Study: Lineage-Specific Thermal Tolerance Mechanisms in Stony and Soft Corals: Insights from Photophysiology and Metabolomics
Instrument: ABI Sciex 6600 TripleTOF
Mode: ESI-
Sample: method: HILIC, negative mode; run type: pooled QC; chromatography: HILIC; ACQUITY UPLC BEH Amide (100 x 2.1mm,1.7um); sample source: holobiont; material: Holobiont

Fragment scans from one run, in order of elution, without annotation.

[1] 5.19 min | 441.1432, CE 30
mz <- c(113.020, 187.073, 261.082, 279.089, 321.106, 351.121, 381.114, 396.812, 441.140)
intensity <- c(11, 11, 17, 39, 14, 24, 35, 21, 100)

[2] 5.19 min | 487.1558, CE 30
mz <- c(171.100, 241.012, 425.247, 443.180, 443.220, 457.251)
intensity <- c(6, 10, 9, 31, 100, 23)

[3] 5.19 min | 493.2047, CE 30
mz <- c(128.032, 275.100, 463.195, 475.200, 493.201)
intensity <- c(13, 18, 100, 41, 37)

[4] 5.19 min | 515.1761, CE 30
mz <- c(253.094, 261.081, 330.195, 471.254, 515.177)
intensity <- c(13, 9, 4, 5, 100)

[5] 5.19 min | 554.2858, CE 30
mz <- c(439.255, 527.281)
intensity <- c(55, 100)

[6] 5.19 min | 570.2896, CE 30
mz <- c(570.284, 570.311)
intensity <- c(21, 100)

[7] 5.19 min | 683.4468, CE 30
mz <- c(639.341, 683.445)
intensity <- c(1, 100)

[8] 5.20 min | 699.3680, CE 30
mz <- c(655.338, 669.342)
intensity <- c(100, 51)

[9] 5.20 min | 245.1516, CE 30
mz <- c(116.952, 185.148)
intensity <- c(100, 84)

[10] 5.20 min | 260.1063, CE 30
mz <- c(157.073, 174.107)
intensity <- c(95, 100)

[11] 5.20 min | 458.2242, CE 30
mz <- c(145.097, 184.105, 186.125, 196.107, 197.087, 203.061, 228.100, 337.197)
intensity <- c(35, 40, 60, 41, 41, 42, 100, 81)

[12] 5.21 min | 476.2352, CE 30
mz <- c(144.073, 372.186, 375.187, 384.188, 402.199, 432.192, 432.214, 446.220, 446.240, 476.229)
intensity <- c(9, 63, 6, 25, 100, 12, 28, 19, 17, 17)

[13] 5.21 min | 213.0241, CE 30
mz <- c(59.971)
intensity <- c(100)

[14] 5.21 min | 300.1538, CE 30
mz <- c(94.028, 273.148)
intensity <- c(78, 100)

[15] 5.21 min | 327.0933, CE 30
mz <- c(61.988, 72.991, 265.141)
intensity <- c(81, 79, 100)

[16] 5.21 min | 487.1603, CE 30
mz <- c(152.996, 315.066, 443.218, 443.241, 457.227, 457.245, 469.199, 487.162)
intensity <- c(24, 11, 75, 14, 14, 83, 28, 100)

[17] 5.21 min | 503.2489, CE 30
mz <- c(429.205, 438.214, 459.202, 459.221)
intensity <- c(64, 98, 100, 67)

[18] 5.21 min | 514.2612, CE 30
mz <- c(61.989, 144.082, 254.124, 272.137, 285.189, 385.240, 479.228, 479.251, 514.261)
intensity <- c(1, 2, 4, 7, 4, 2, 4, 1, 100)

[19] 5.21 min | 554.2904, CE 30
mz <- c(130.065, 439.270, 554.293)
intensity <- c(12, 9, 100)

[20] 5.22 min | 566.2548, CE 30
mz <- c(466.082, 516.201, 516.236, 534.238, 566.262)
intensity <- c(11, 12, 24, 100, 59)

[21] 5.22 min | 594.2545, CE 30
mz <- c(564.221, 564.245, 594.251)
intensity <- c(14, 5, 100)

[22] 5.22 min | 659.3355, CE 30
mz <- c(641.350)
intensity <- c(100)

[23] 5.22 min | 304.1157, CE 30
mz <- c(58.032, 59.020, 142.980, 158.095, 244.091)
intensity <- c(42, 43, 100, 35, 87)

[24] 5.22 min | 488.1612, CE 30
mz <- c(134.048, 443.217)
intensity <- c(100, 14)

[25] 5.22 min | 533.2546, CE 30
mz <- c(459.228, 489.235, 503.237)
intensity <- c(39, 100, 61)

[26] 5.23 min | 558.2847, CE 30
mz <- c(514.251, 514.303, 540.280, 558.287)
intensity <- c(13, 8, 9, 100)

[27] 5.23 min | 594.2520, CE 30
mz <- c(594.250, 594.298)
intensity <- c(100, 15)

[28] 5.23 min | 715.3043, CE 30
mz <- c(651.318, 683.268, 715.311)
intensity <- c(13, 10, 100)

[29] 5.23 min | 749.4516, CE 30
mz <- c(749.457)
intensity <- c(100)

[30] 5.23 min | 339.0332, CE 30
mz <- c(59.013, 74.006)
intensity <- c(22, 100)

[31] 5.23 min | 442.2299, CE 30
mz <- c(128.034, 144.080, 265.153, 268.114, 283.152, 398.305, 442.232)
intensity <- c(67, 14, 97, 58, 80, 71, 100)

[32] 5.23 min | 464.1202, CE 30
mz <- c(134.043)
intensity <- c(100)

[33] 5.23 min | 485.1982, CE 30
mz <- c(231.098, 282.159, 300.178, 357.175, 357.193)
intensity <- c(100, 19, 40, 11, 11)

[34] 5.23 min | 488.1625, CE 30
mz <- c(134.046)
intensity <- c(100)

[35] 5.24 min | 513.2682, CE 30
mz <- c(469.211, 469.231, 513.270)
intensity <- c(8, 48, 100)

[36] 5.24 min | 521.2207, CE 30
mz <- c(485.248)
intensity <- c(100)

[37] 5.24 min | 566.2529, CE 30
mz <- c(534.206, 534.243)
intensity <- c(56, 100)

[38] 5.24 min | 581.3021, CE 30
mz <- c(563.213, 581.304)
intensity <- c(59, 100)

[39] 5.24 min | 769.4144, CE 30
mz <- c(769.391, 769.425)
intensity <- c(29, 100)

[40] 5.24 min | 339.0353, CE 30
mz <- c(59.015)
intensity <- c(100)

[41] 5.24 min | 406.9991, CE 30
mz <- c(59.011, 152.991, 162.979, 170.997, 285.023, 388.998, 407.000)
intensity <- c(5, 3, 5, 14, 14, 45, 100)

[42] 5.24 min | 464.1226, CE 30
mz <- c(134.045, 240.959)
intensity <- c(100, 27)

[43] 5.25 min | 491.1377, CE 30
mz <- c(61.988)
intensity <- c(100)

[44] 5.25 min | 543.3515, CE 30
mz <- c(59.015, 186.130, 338.137, 499.244, 499.260, 499.292, 499.333, 525.265)
intensity <- c(9, 17, 9, 11, 6, 33, 100, 17)

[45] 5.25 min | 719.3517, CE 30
mz <- c(719.315, 719.340, 719.361, 719.399)
intensity <- c(16, 16, 100, 11)

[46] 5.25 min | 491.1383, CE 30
mz <- c(61.989)
intensity <- c(100)

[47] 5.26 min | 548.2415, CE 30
mz <- c(61.990, 485.249, 485.295, 518.276)
intensity <- c(26, 100, 23, 8)

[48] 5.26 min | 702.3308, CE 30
mz <- c(59.015, 481.239, 684.322, 702.331)
intensity <- c(3, 6, 52, 100)

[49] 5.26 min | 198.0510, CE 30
mz <- c(41.999, 42.004, 57.977, 59.015, 96.960, 99.019, 179.898)
intensity <- c(100, 61, 22, 15, 19, 58, 91)

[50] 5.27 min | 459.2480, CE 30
mz <- c(59.015, 145.096, 173.093, 180.110, 197.128, 235.022, 241.117, 338.122, 338.140, 380.181)
intensity <- c(34, 26, 92, 44, 31, 34, 100, 81, 40, 86)

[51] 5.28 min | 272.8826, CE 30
mz <- c(59.014, 116.932)
intensity <- c(100, 94)

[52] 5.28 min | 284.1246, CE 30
mz <- c(116.070, 193.022)
intensity <- c(100, 52)

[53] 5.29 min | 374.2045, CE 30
mz <- c(61.990, 74.026, 144.114, 183.145, 258.173, 269.161, 312.204, 327.170, 344.186, 344.198)
intensity <- c(23, 11, 16, 44, 100, 43, 17, 47, 55, 36)

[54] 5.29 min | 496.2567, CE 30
mz <- c(154.065, 452.217, 452.236, 496.250)
intensity <- c(13, 32, 100, 17)

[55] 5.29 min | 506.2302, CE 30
mz <- c(223.117, 245.118, 347.174, 354.218, 415.208, 462.187, 462.210, 506.229)
intensity <- c(14, 4, 8, 4, 5, 15, 24, 100)

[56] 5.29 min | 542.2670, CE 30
mz <- c(130.091)
intensity <- c(100)

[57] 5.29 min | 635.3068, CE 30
mz <- c(59.009, 617.264, 617.296)
intensity <- c(12, 40, 100)

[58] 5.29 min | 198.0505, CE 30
mz <- c(42.003)
intensity <- c(100)

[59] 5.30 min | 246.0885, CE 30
mz <- c(61.989, 112.068, 124.049, 152.064)
intensity <- c(71, 48, 100, 55)

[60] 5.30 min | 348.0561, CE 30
mz <- c(114.021, 120.981, 138.991, 150.057, 190.050, 193.043, 208.061, 219.040, 226.066, 234.057)
intensity <- c(31, 38, 38, 43, 100, 36, 67, 34, 52, 44)

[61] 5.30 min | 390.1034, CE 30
mz <- c(43.000, 149.055, 164.073, 208.062, 252.064)
intensity <- c(14, 64, 54, 45, 100)

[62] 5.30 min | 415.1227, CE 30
mz <- c(61.990, 166.089, 197.090, 267.100, 281.110)
intensity <- c(100, 2, 4, 3, 7)

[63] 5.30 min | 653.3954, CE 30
mz <- c(653.299, 653.386, 653.420)
intensity <- c(5, 100, 5)

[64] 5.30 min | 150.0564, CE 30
mz <- c(93.037)
intensity <- c(100)

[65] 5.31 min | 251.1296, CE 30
mz <- c(61.988)
intensity <- c(100)

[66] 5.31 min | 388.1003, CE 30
mz <- c(59.015)
intensity <- c(100)

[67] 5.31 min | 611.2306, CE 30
mz <- c(168.062, 244.082)
intensity <- c(2, 100)

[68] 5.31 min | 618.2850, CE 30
mz <- c(244.084, 265.151, 346.093, 618.283)
intensity <- c(30, 100, 54, 88)

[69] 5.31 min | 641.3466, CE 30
mz <- c(59.014, 265.149, 440.243, 579.304, 597.320, 614.347, 641.356)
intensity <- c(5, 7, 13, 24, 100, 5, 5)

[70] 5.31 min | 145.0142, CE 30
mz <- c(60.993)
intensity <- c(100)

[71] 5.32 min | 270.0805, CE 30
mz <- c(43.001, 149.048, 159.592, 193.037)
intensity <- c(28, 88, 55, 100)

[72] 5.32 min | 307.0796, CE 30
mz <- c(61.989, 110.062, 126.055, 127.068, 142.086, 150.057, 167.058, 200.091, 226.070, 244.087)
intensity <- c(100, 11, 11, 8, 8, 92, 77, 17, 24, 12)

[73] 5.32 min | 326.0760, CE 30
mz <- c(150.055, 249.052)
intensity <- c(100, 52)

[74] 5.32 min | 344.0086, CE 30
mz <- c(100.939, 168.071, 180.063, 183.059, 209.011, 223.020, 248.973, 264.023, 267.015, 282.023)
intensity <- c(14, 7, 7, 15, 16, 58, 35, 14, 100, 14)

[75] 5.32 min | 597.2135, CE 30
mz <- c(150.056, 182.072, 226.069, 244.083)
intensity <- c(7, 2, 3, 100)

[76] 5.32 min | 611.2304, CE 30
mz <- c(150.053, 244.083)
intensity <- c(3, 100)

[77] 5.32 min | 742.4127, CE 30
mz <- c(698.379, 742.409)
intensity <- c(25, 100)

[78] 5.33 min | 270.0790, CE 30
mz <- c(141.103, 149.056)
intensity <- c(100, 77)

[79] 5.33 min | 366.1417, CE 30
mz <- c(83.014, 142.048, 289.000)
intensity <- c(13, 100, 48)

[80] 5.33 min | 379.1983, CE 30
mz <- c(167.084)
intensity <- c(100)

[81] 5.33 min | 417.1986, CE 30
mz <- c(59.015, 373.193)
intensity <- c(56, 100)

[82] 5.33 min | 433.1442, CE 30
mz <- c(59.016, 150.053, 244.083)
intensity <- c(6, 100, 93)

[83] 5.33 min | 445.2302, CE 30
mz <- c(244.077, 380.188)
intensity <- c(100, 62)

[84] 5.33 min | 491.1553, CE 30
mz <- c(59.014, 244.083, 245.085, 246.091)
intensity <- c(28, 93, 12, 100)

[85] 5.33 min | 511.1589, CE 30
mz <- c(59.013, 244.077, 511.152)
intensity <- c(3, 43, 100)

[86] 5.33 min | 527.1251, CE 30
mz <- c(150.055, 167.061, 226.062, 244.083, 429.199)
intensity <- c(20, 32, 6, 100, 26)

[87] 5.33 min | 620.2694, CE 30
mz <- c(244.083, 560.250, 590.268, 590.291, 620.265)
intensity <- c(4, 11, 34, 14, 100)

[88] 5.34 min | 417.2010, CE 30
mz <- c(59.017, 171.078, 254.855, 329.143)
intensity <- c(32, 34, 17, 100)

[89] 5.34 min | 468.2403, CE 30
mz <- c(88.043, 244.089, 284.157, 306.185, 468.247)
intensity <- c(14, 48, 69, 54, 100)

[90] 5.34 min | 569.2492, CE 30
mz <- c(281.136, 569.253)
intensity <- c(13, 100)

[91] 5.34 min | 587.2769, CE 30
mz <- c(429.226)
intensity <- c(100)

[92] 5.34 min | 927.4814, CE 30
mz <- c(883.482, 927.485)
intensity <- c(2, 100)

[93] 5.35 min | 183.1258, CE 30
mz <- c(41.014, 59.985, 70.034, 92.995, 100.970)
intensity <- c(46, 56, 100, 69, 36)

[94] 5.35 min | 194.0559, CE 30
mz <- c(95.026)
intensity <- c(100)

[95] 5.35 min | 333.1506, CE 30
mz <- c(61.989)
intensity <- c(100)

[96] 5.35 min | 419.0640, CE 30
mz <- c(112.986, 145.013, 159.030, 182.920, 320.828, 320.849)
intensity <- c(26, 100, 42, 67, 59, 45)

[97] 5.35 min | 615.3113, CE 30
mz <- c(571.276, 571.298, 615.309)
intensity <- c(18, 4, 100)

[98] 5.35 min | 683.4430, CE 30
mz <- c(683.301, 683.442, 683.477)
intensity <- c(1, 100, 10)

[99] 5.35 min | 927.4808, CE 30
mz <- c(927.413, 927.446, 927.478, 927.532)
intensity <- c(3, 7, 100, 7)

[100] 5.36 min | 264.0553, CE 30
mz <- c(59.014, 60.995, 89.029)
intensity <- c(100, 10, 47)

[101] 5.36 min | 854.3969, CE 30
mz <- c(59.015, 156.991, 658.640, 694.628, 780.602, 854.386)
intensity <- c(18, 57, 59, 60, 96, 100)

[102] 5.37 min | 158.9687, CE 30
mz <- c(59.015, 60.996, 61.019)
intensity <- c(100, 11, 2)

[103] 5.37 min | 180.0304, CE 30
mz <- c(59.013)
intensity <- c(100)

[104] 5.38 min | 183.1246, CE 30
mz <- c(70.030, 109.020, 141.101)
intensity <- c(49, 18, 100)

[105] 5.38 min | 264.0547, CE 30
mz <- c(59.013)
intensity <- c(100)

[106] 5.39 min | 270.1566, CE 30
mz <- c(70.033, 141.104, 183.122)
intensity <- c(5, 100, 30)

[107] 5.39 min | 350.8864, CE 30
mz <- c(59.014, 156.990, 252.968)
intensity <- c(100, 33, 25)

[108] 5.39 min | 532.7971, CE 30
mz <- c(236.865, 238.886, 292.827, 334.835, 336.810, 336.847, 364.784, 372.828, 390.748, 408.773)
intensity <- c(92, 52, 100, 79, 90, 28, 18, 18, 18, 72)

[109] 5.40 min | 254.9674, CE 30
mz <- c(59.014, 198.894)
intensity <- c(100, 2)

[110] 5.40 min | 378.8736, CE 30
mz <- c(59.015, 182.923, 238.852)
intensity <- c(8, 100, 8)

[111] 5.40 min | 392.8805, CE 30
mz <- c(59.014, 156.987, 188.899, 236.869, 238.866, 336.821)
intensity <- c(100, 48, 9, 5, 21, 29)

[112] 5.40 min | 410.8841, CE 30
mz <- c(59.014, 214.930)
intensity <- c(84, 100)

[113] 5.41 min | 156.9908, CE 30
mz <- c(59.015)
intensity <- c(100)

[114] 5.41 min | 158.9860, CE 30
mz <- c(59.014, 60.993)
intensity <- c(100, 14)

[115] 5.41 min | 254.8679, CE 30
mz <- c(59.014)
intensity <- c(100)

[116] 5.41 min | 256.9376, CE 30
mz <- c(59.014, 60.994, 114.977, 158.958)
intensity <- c(100, 9, 7, 2)

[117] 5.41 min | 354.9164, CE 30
mz <- c(59.014, 114.981, 156.989, 158.959, 159.013)
intensity <- c(100, 9, 17, 15, 11)

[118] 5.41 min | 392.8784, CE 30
mz <- c(59.014, 114.985, 156.989, 230.911, 236.850, 236.868, 238.860, 238.874)
intensity <- c(100, 5, 37, 3, 5, 11, 22, 4)
